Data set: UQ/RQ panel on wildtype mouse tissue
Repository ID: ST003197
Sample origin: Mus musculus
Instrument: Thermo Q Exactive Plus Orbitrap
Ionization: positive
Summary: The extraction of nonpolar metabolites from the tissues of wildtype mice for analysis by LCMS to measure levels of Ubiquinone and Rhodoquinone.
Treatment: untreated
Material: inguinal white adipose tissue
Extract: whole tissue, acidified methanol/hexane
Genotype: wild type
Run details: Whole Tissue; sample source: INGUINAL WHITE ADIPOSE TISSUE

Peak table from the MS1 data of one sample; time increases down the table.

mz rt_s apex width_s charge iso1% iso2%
650.4 583 2.4e4 2 1 60 -
614.6 583 2.3e4 1 1 52 -
842.7 583 2.0e4 17 - - -
631.8 583 2.0e4 1 - - -
771.6 583 1.5e4 3 - - -
758.6 583 1.2e4 2 - - -
681.6 583 1.2e4 2 - - -
629.0 583 1.1e4 1 - - -
635.8 583 9.2e3 1 - - -
911.7 583 3.8e4 1 1 60 -
632.8 583 3.7e4 1 - - -
898.7 583 3.0e4 1 - - -
606.8 583 2.7e4 1 1 55 19
652.6 583 2.1e4 2 - - -
820.6 583 1.7e4 3 - - -
611.7 583 1.6e4 1 - - -
831.6 583 1.5e4 3 - - -
823.6 583 1.4e4 3 - - -
697.7 583 1.4e4 3 - - -
817.6 583 1.4e4 4 - - -
662.7 583 1.3e4 1 - - -
794.6 583 1.1e4 3 - - -
616.8 583 1.1e4 1 - - -
701.7 583 1.1e4 1 - - -
670.7 583 9.7e3 1 - - -
805.6 583 9.4e3 2 - - -
610.7 583 9.1e3 1 - - -
731.7 583 8.8e3 1 - - -
603.5 583 4.6e4 1 - - -
663.5 583 3.6e4 1 - - -
620.4 583 2.7e4 2 - - -
679.7 583 2.5e4 2 1 64 -
834.6 583 2.1e4 6 - - -
636.8 583 2.0e4 1 1 33 -
613.7 583 2.0e4 1 - - -
939.7 583 2.0e4 1 - - -
800.6 583 1.9e4 2 - - -
650.5 583 1.9e4 1 - - -
717.7 583 1.8e4 2 - - -
640.7 583 1.7e4 1 - - -
